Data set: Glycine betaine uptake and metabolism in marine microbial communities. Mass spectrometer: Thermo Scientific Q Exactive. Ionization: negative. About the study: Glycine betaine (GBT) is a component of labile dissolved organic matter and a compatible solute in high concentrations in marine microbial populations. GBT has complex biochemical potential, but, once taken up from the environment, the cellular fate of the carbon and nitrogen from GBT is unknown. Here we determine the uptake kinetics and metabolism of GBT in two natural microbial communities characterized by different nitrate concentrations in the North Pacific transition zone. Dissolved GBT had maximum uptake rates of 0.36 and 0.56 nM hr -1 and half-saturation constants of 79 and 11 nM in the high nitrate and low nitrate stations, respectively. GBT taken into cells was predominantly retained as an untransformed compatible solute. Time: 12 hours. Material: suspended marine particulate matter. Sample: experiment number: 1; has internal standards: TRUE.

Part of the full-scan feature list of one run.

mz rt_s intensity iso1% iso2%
114.055 578 1.6e5 - -
214.080 578 1.4e5 - -
121.099 578 1.2e5 - -
175.062 578 9.2e4 - -
60.957 579 3.5e5 - -
148.051 579 2.3e5 - -
171.138 579 1.4e5 - -
138.066 579 9.4e4 - -
115.075 580 4.1e5 - -
123.901 580 4.0e5 - -
348.869 580 2.3e5 - -
72.008 580 1.5e5 - -
128.034 580 1.2e5 - -
61.027 581 2.4e5 - -
213.073 581 1.5e5 - -
61.017 582 7.1e5 - -
255.233 582 4.9e5 - -
157.122 582 3.2e5 - -
222.915 582 1.3e5 - -
73.028 583 2.7e5 - -
346.872 584 2.8e5 - -
80.916 585 2.2e5 - -
101.023 585 1.4e5 - -
257.939 585 1.1e5 - -
256.236 586 1.4e5 - -
60.869 587 5.9e5 - -
122.966 587 7.6e4 - -
145.051 588 7.1e5 - -
136.050 588 4.4e5 - -
68.013 588 4.0e5 - -
118.040 588 2.8e5 - -
107.043 588 2.5e5 - -
157.051 588 2.4e5 - -
186.078 588 2.3e5 - -
111.055 588 2.2e5 - -
175.062 588 1.2e5 - -
80.010 589 2.2e5 - -
97.040 590 1.4e5 - -
92.049 591 1.4e5 - -
61.004 593 3.5e5 - -
60.979 593 2.7e5 - -
162.959 593 1.6e5 - -
125.899 593 1.2e5 - -
166.053 594 5.8e5 - -
253.093 594 5.2e5 - -
148.961 594 1.5e5 - -
61.017 595 6.2e5 - -
129.018 595 5.3e5 - -
114.935 595 2.5e5 - -
85.028 595 2.2e5 - -
156.942 595 1.5e5 - -
60.869 597 7.1e5 - -
213.073 597 1.7e5 - -
117.927 597 1.1e5 - -
284.267 597 9.6e4 - -
71.013 598 3.7e5 - -
63.999 598 1.7e5 - -
180.957 599 2.7e5 - -
280.905 599 9.7e4 - -
91.021 600 2.9e5 - -
293.176 600 1.3e5 - -
172.976 600 1.1e5 - -
222.914 602 1.8e5 - -
132.983 602 1.5e5 - -
107.024 602 1.2e5 - -
246.930 603 1.8e5 - -
72.008 603 1.7e5 - -
173.082 603 1.7e5 - -
60.957 605 2.3e5 - -
129.091 605 1.4e5 - -
75.993 606 1.5e5 - -
102.055 606 1.5e5 - -
144.056 606 1.1e5 - -
60.869 607 6.1e5 - -
61.003 607 5.9e5 - -
141.000 607 1.4e5 - -
61.027 609 3.0e5 - -
210.059 609 2.5e5 - -
96.959 609 1.3e5 - -
135.944 610 1.3e5 - -
61.016 611 8.6e5 - -
205.159 611 1.7e5 - -
227.816 612 1.9e5 - -
194.905 612 1.3e5 - -
246.109 612 8.1e4 - -
145.051 612 9.5e5 - -
60.869 612 7.4e5 - -
82.040 612 7.3e5 - -
92.024 612 7.1e5 - -
82.029 612 6.0e5 - -
122.035 612 4.4e5 - -
133.051 612 3.8e5 - -
147.067 612 3.4e5 - -
108.019 612 3.4e5 - -
107.024 612 3.2e5 - -
65.997 612 2.8e5 - -
138.066 612 2.7e5 - -
97.039 612 2.2e5 - -
121.040 612 2.2e5 - -
111.055 612 2.0e5 - -
146.071 612 2.0e5 - -
60.974 612 1.5e5 - -
129.055 613 9.8e4 - -
293.176 614 1.6e5 - -
75.993 614 1.2e5 - -
159.067 615 3.4e5 - -
186.078 615 2.8e5 - -
214.080 615 2.1e5 - -
187.061 615 1.7e5 - -
213.073 615 1.6e5 - -
61.036 616 3.3e5 - -
100.003 616 9.3e4 - -
126.002 617 2.9e5 - -
273.121 617 2.2e5 - -
143.107 618 2.6e5 - -
61.005 619 2.9e5 - -
138.019 619 1.4e5 - -
154.946 619 1.1e5 - -
79.956 620 1.9e5 - -
164.034 620 1.4e5 - -
237.124 621 2.4e5 - -
61.003 622 2.9e5 - -
78.918 622 2.3e5 - -
217.048 623 3.0e5 - -
96.008 623 1.3e5 - -
199.170 623 9.6e4 - -
215.074 625 2.2e5 - -
306.086 625 1.5e5 - -
60.973 626 1.6e5 - -
100.039 626 1.1e5 - -
560.876 626 9.9e4 - -
130.027 627 1.4e5 - -
219.045 627 1.1e5 - -
72.008 628 1.6e5 - -
85.028 628 1.1e5 - -
174.076 629 6.2e5 - -
60.979 629 2.4e5 - -
60.978 629 2.1e5 - -
72.992 629 1.2e5 - -
65.013 630 8.4e5 - -
148.051 630 6.1e5 - -
82.029 630 5.9e5 - -
174.066 630 1.1e5 - -
284.268 630 8.7e4 - -
289.069 630 1.5e5 - -
61.010 630 1.3e5 - -
116.933 630 1.1e5 - -
134.071 631 1.7e5 - -
149.046 631 1.6e5 - -
210.078 631 1.3e5 - -
162.959 632 9.4e4 - -
60.869 633 8.8e5 - -
97.039 633 2.1e5 - -
160.051 633 1.4e5 - -
173.082 634 1.3e5 - -
60.967 635 3.4e5 - -
85.028 635 1.8e5 - -
246.930 635 1.2e5 - -
75.993 637 1.7e5 - -
61.017 639 8.5e5 - -
345.130 639 2.6e5 - -
101.023 639 1.9e5 - -
129.091 639 1.6e5 - -
199.170 641 1.2e5 - -
256.236 641 1.1e5 - -
115.002 641 9.7e4 - -
96.976 641 5.3e5 - -
235.953 641 1.8e5 - -
162.959 641 7.9e4 - -
232.924 642 6.6e5 - -
173.957 642 5.8e5 - -
60.869 642 5.7e5 - -
208.934 642 4.7e5 - -
174.954 642 4.4e5 - -
227.811 642 2.2e5 - -
210.931 642 2.2e5 - -
136.050 643 8.0e5 - -
92.024 643 7.9e5 - -
163.062 643 6.9e5 - -
159.067 643 6.3e5 - -
66.008 643 6.1e5 - -
194.905 643 5.7e5 - -
122.035 643 5.2e5 - -
124.051 643 3.9e5 - -
107.024 643 2.9e5 - -
119.024 643 2.0e5 - -
292.892 643 1.8e5 - -
160.051 643 1.6e5 - -
131.035 644 6.7e5 - -
118.040 644 6.0e5 - -
130.040 644 5.9e5 - -
157.051 644 5.0e5 - -
90.009 644 5.0e5 - -
198.078 644 2.5e5 - -
202.073 644 2.0e5 - -
89.013 644 1.8e5 - -
201.077 644 1.7e5 - -
96.055 644 1.6e5 - -
185.082 644 1.2e5 - -
171.067 645 5.4e5 - -
